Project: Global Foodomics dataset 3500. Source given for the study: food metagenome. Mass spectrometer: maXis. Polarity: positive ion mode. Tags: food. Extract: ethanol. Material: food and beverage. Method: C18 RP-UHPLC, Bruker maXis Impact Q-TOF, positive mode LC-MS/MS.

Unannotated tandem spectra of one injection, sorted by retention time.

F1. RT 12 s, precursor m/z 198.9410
(98.9765,999)
(110.9774,531)
(97.0307,271)
(84.9616,140)
(124.9923,128)
(95.0602,119)
(143.0020,111)
(136.9328,106)
(110.0101,103)
(170.9987,103)
(140.9882,92)
(182.9983,86)
(154.9410,81)
(128.0232,73)
(134.9780,72)
(158.9959,64)
(85.0281,63)
(68.9844,63)
(82.9810,62)
(116.9860,60)
(81.0345,57)
(86.9925,57)
(94.9831,57)
(136.9914,55)
(101.0072,54)
(131.0179,54)
(93.0210,49)

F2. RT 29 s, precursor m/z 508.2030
(120.0818,999)
(166.0873,960)
(167.0905,102)
(121.0851,101)
(149.0602,61)
(103.0551,44)
(131.0501,41)

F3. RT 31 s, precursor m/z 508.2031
(120.0816,999)
(166.0874,975)
(167.0901,116)
(121.0844,103)
(149.0609,56)
(131.0494,44)
(103.0546,27)
(152.0574,11)
(145.0499,10)

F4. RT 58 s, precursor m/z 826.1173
(622.0282,999)
(188.0713,354)
(623.0309,164)
(205.0972,137)
(624.0311,42)
(189.0753,42)
(365.1153,40)
(146.0607,23)
(540.0112,23)
(206.1051,20)
(644.0146,13)
(621.9447,12)
(558.0035,11)

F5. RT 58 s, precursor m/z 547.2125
(188.0715,999)
(189.0746,196)
(205.0991,155)
(146.0602,99)
(365.1047,66)
(206.1004,39)
(305.0756,37)
(159.0937,35)
(295.1536,32)
(265.1035,24)
(145.0519,23)
(295.1243,23)

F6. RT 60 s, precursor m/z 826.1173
(622.0306,999)
(188.0710,282)
(205.0972,129)
(623.0350,104)
(365.1072,53)
(146.0597,45)
(540.0049,23)
(477.9920,21)
(189.0748,19)
(197.0806,15)
(190.0755,14)
(209.0797,13)

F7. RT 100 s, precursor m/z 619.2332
(540.0067,999)
(477.9911,328)
(558.0167,286)
(393.9726,220)
(455.9885,197)
(475.9945,186)
(415.9733,134)
(413.9776,130)
(541.0090,112)
(331.9556,105)
(351.9627,87)
(289.9467,58)
(457.9849,42)
(559.0231,40)
(269.9384,40)
(373.9651,36)
(125.9927,36)
(291.9397,35)
(395.9655,33)
(329.9618,33)
(353.9590,33)
(287.9471,32)
(311.9489,32)
(274.9345,30)
(602.0261,29)
(290.9299,28)
(354.9418,28)
(478.9891,27)

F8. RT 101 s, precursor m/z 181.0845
(105.0347,999)
(77.0406,372)
(123.0824,247)
(106.0379,80)
(97.9699,75)
(124.0824,55)
(117.0691,40)

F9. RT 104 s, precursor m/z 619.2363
(540.0062,999)
(477.9899,383)
(558.0161,338)
(393.9707,248)
(475.9939,238)
(455.9882,185)
(413.9778,139)
(415.9730,125)
(331.9558,111)
(541.0106,95)
(351.9611,76)
(457.9845,62)
(289.9444,57)
(269.9385,44)
(395.9671,43)
(333.9500,42)
(353.9558,40)
(290.9284,38)
(287.9480,37)
(291.9387,36)
(373.9653,35)
(329.9592,33)
(559.0168,31)
(311.9489,29)
(354.9414,27)
(309.9519,27)
(274.9333,27)
(186.9633,26)

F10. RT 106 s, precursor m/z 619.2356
(540.0067,999)
(477.9897,398)
(558.0176,365)
(475.9946,208)
(393.9715,206)
(455.9889,191)
(413.9780,132)
(415.9735,121)
(331.9550,93)
(541.0085,88)
(351.9609,84)
(457.9839,69)
(289.9445,64)
(353.9573,56)
(311.9480,41)
(290.9272,41)
(373.9649,40)
(329.9597,37)
(269.9368,36)
(395.9657,35)
(291.9402,34)
(333.9511,34)
(411.9827,34)
(267.9427,33)
(352.9432,31)
(287.9514,28)
(559.0189,28)
(602.0260,28)

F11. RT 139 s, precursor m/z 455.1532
(455.1515,999)
(267.1224,111)
(255.1221,36)
(213.0728,33)
(136.0785,30)
(268.1238,29)

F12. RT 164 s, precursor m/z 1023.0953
(622.0276,999)
(147.0455,247)
(623.0293,139)
(365.1074,76)
(279.0525,52)
(402.0852,34)
(148.0490,26)

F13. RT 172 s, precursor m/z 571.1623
(571.1622,999)
(509.1624,161)
(147.0457,91)
(461.1303,74)
(329.0882,42)
(267.1211,41)
(365.1032,40)
(129.1024,40)
(511.1754,39)
(427.1253,39)
(511.1365,38)
(145.0524,35)
(295.1550,31)
(136.0782,29)
(399.1237,28)
(209.0806,27)

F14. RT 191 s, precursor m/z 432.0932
(177.0561,999)
(145.0294,728)
(309.0611,555)
(124.0405,199)
(146.0328,89)
(117.0334,70)
(178.0596,62)
(84.0814,60)
(163.0423,56)
(127.0387,53)
(136.0752,53)
(149.0609,48)
(137.0611,43)
(106.0303,39)
(70.0647,35)
(318.1852,35)
(110.0701,33)
(175.1174,33)
(311.1049,33)
(179.0601,32)

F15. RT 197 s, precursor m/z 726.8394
(726.8397,999)
(645.8080,168)
(519.7549,162)
(187.0718,141)
(415.1834,135)
(229.1185,119)
(645.3076,111)
(633.8062,95)
(520.2531,92)
(438.2182,84)
(338.1840,78)
(724.8469,74)
(187.1094,67)
(634.3091,64)
(344.1451,59)
(552.2750,56)
(201.1260,55)
(136.0764,54)
(405.7103,51)
(646.3138,49)
(717.8360,46)
(300.1586,40)
(86.0977,39)
(438.7260,38)
(102.0546,38)
(520.7519,38)
(245.0752,38)
(387.1841,35)

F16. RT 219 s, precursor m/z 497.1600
(497.1604,999)
(251.1259,101)
(253.1416,92)
(129.1044,82)
(495.2315,70)
(121.0623,68)
(201.1009,55)
(188.0695,54)
(209.0780,54)
(84.0825,50)
(237.1080,49)
(251.0879,47)
(110.0709,45)
(189.0758,37)
(316.1557,37)
(193.0873,36)
(267.1183,36)
(283.1080,31)
(269.1350,30)
(240.1275,30)
(253.1068,30)
(281.1352,30)
(313.1594,29)
(381.2048,28)
(85.0286,27)
(149.0995,27)
(249.1093,27)
(255.1118,27)

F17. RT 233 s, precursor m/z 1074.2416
(285.1579,999)
(186.0887,739)
(158.0945,381)
(183.1477,159)
(257.1632,142)
(211.1454,127)
(286.1558,123)
(226.1233,97)
(312.1931,83)
(376.2563,78)
(267.1515,72)
(268.1280,69)
(1003.2139,66)
(97.0264,66)
(159.0924,61)
(1044.8202,61)
(683.2955,60)
(247.0683,57)
(177.0562,55)
(504.2218,50)
(222.1222,47)
(978.7252,47)
(1031.3835,46)
(523.3284,46)
(1002.9306,45)
(684.2880,45)
(708.3651,44)
(886.8145,44)

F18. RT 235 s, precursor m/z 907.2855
(907.2811,999)
(147.0455,112)
(129.1024,59)
(285.1542,50)
(846.2761,38)
(355.0508,29)
(746.2221,27)
(159.0777,26)
(136.0799,25)
(551.2505,25)
(167.0319,25)
(177.0538,25)
(145.0505,23)
(226.1198,22)
(258.1127,22)
(148.0501,22)
(187.0724,22)
(207.0698,21)
(441.1532,21)
(555.1653,21)
(624.3179,20)
(717.1978,20)
(183.1479,20)
(518.1454,20)
(847.2827,19)
(261.0761,19)
(322.1010,19)
(775.0321,19)

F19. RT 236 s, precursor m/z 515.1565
(109.0294,999)
(272.1056,444)
(127.0404,235)
(273.1126,148)
(179.0359,140)
(81.0346,128)
(151.0412,117)
(243.0497,106)
(177.0564,91)
(110.0319,84)
(325.1069,78)
(97.0295,74)
(99.0446,73)
(137.0611,59)
(258.0905,59)
(241.0867,58)
(86.0984,56)
(149.0631,56)
(293.0815,54)
(213.0945,49)
(194.0582,46)
(380.1222,43)
(285.1118,42)
(297.1124,41)
(123.0428,40)
(175.0752,38)
(353.1013,38)
(145.0503,35)

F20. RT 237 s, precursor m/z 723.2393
(147.0451,999)
(259.0474,168)
(127.0400,140)
(148.0494,87)
(175.0259,86)
(97.0303,72)
(261.0775,67)
(136.0772,55)
(109.0305,44)
(129.1039,42)
(167.0359,41)
(217.0391,40)
(145.0499,38)
(102.0594,35)
(253.1115,33)
(159.0915,32)
(642.7969,29)
(215.0739,29)
(163.0746,27)
(187.0700,27)
(110.0339,23)
(547.2911,22)
(199.0731,22)
(717.3098,22)
(351.1100,21)
(197.0766,21)
(385.1814,21)
(112.0879,20)

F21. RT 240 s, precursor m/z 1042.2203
(285.1560,999)
(186.0894,740)
(183.1515,252)
(158.0951,236)
(211.1456,236)
(312.1918,201)
(286.1617,145)
(268.1297,137)
(395.2291,128)
(226.1165,123)
(248.1652,111)
(187.0897,100)
(971.1884,90)
(129.1030,77)
(257.1638,77)
(970.9155,69)
(184.1526,62)
(72.0841,61)
(159.0794,56)
(946.4447,55)
(120.0807,54)
(971.4419,54)
(230.1510,46)
(267.1459,45)
(494.3095,45)
(921.7148,40)
(147.1132,40)
(946.9481,39)

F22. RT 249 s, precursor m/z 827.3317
(827.3323,999)
(129.1054,104)
(350.1508,100)
(136.0787,70)
(145.0512,67)
(177.0572,63)
(86.0968,57)
(101.0728,55)
(630.2388,51)
(129.0664,50)
(183.1505,41)
(218.1101,39)
(243.1108,35)
(285.1547,35)
(271.0808,35)
(157.1391,35)
(461.1241,35)
(110.0712,34)
(328.1274,33)
(297.1563,33)
(251.0975,32)
(161.0610,32)
(123.0440,31)
(146.0539,29)
(606.8281,29)
(455.7265,29)
(185.0403,28)
(200.0725,28)

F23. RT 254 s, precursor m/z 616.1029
(519.3159,999)
(244.0946,993)
(226.1206,928)
(86.0972,864)
(540.0061,831)
(101.0721,667)
(454.2278,651)
(147.0478,638)
(115.0897,635)
(209.0793,635)
(216.0983,609)
(84.0464,538)
(355.1686,535)
(558.0169,516)
(341.1555,509)
(102.0564,470)
(231.1260,451)
(357.1751,441)
(549.6485,429)
(327.1462,409)
(123.0461,406)
(329.1597,403)
(582.6614,396)
(267.1554,380)
(283.1135,374)
(476.0003,374)
(477.9868,374)
(351.2169,351)

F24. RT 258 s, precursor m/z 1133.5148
(1133.5067,999)
(1100.8553,610)
(983.5178,428)
(274.0904,353)
(1101.5231,343)
(1101.1895,322)
(1068.1935,318)
(984.5146,262)
(186.0759,261)
(1067.8673,259)
(226.1203,242)
(1068.8533,242)
(1100.5175,232)
(204.0869,230)
(284.1285,223)
(129.1040,223)
(261.1591,200)
(657.3268,193)
(292.1036,183)
(1068.5193,178)
(1062.5276,172)
(831.5029,169)
(374.2432,161)
(1094.5162,148)
(884.4490,139)
(244.1541,137)
(1101.8728,133)
(199.1827,127)

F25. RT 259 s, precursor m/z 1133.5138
(1133.5151,999)
(983.5133,440)
(284.1268,353)
(1100.8562,340)
(243.1471,268)
(1101.1918,236)
(1068.5308,211)
(1101.5261,199)
(1100.5292,198)
(397.2142,194)
(1067.8666,188)
(884.4475,187)
(129.1033,173)
(199.1833,173)
(86.0991,168)
(984.5186,163)
(1068.1953,158)
(226.1210,155)
(1131.8597,151)
(955.5272,126)
(227.1769,120)
(207.0649,119)
(1068.8568,116)
(261.1557,114)
(186.0782,108)
(110.0713,104)
(292.1060,102)
(341.2213,102)

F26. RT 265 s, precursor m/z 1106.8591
(1106.8602,999)
(983.5128,353)
(284.1281,253)
(274.0938,243)
(1041.8693,239)
(129.1020,186)
(397.2108,179)
(207.0672,168)
(204.0902,151)
(1074.1926,150)
(1068.5375,148)
(984.5210,144)
(1073.8623,144)
(884.4573,142)
(228.1333,128)
(147.0456,114)
(1075.7994,113)
(419.3274,109)
(243.1421,105)
(369.2113,105)
(1041.5638,105)
(631.3870,104)
(177.0578,96)
(300.1931,94)
(1103.4935,92)
(690.3705,90)
(1074.5522,90)
(72.0816,84)

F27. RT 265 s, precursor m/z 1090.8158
(983.5193,999)
(284.1265,369)
(984.5168,368)
(503.2932,331)
(437.3439,280)
(397.2109,260)
(884.4554,255)
(703.4157,238)
(455.3542,228)
(402.2526,198)
(955.5215,181)
(1090.8162,164)
(86.0974,140)
(496.2782,130)
(419.3364,124)
(631.3839,115)
(770.4048,107)
(633.8195,100)
(473.3629,99)
(985.5118,95)
(126.0574,92)
(690.3679,90)
(438.3459,89)
(155.0830,88)
(147.0656,87)
(504.2931,85)
(956.5283,85)
(492.2615,84)

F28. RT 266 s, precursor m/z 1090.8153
(983.5131,999)
(984.5194,566)
(503.2989,546)
(284.1269,498)
(884.4533,310)
(397.2103,290)
(703.4167,288)
(437.3435,226)
(625.3154,214)
(770.4041,201)
(402.2451,197)
(246.1467,188)
(832.4565,186)
(955.5225,186)
(496.2787,181)
(985.5197,176)
(86.0992,159)
(504.2985,157)
(1090.8163,145)
(704.4132,140)
(528.2837,137)
(274.0955,137)
(1058.4868,133)
(956.5253,131)
(1058.1628,126)
(1046.4849,120)
(657.3250,119)
(885.4681,111)

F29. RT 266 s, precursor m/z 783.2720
(207.0674,999)
(175.0412,164)
(208.0703,119)
(253.1087,70)
(97.0293,59)
(167.0333,56)
(275.0932,51)
(127.0399,38)
(147.0433,33)
(513.1625,31)
(209.0766,29)
(110.0718,28)
(136.0787,25)
(337.1586,23)
(177.0546,23)
(311.0820,23)
(199.0744,22)
(772.9365,22)
(297.0925,21)
(321.0995,20)
(382.2020,19)
(197.1311,19)
(323.1466,18)
(351.1943,18)
(423.2074,18)
(137.0571,17)
(217.0864,17)
(225.0762,17)

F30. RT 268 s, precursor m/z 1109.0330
(415.2359,999)
(212.1049,472)
(1109.0337,412)
(211.1460,333)
(951.4591,268)
(950.9633,253)
(416.2394,226)
(183.1505,225)
(951.9633,130)
(546.2777,97)
(422.2428,95)
(86.0979,87)
(413.2082,87)
(184.1086,81)
(845.4044,77)
(737.3812,77)
(309.1543,75)
(952.4696,69)
(316.1506,66)
(205.0971,66)
(952.9556,64)
(274.0949,60)
(527.2438,57)
(318.1796,57)
(70.0673,47)
(845.9152,47)
(394.2473,46)
(212.1491,45)
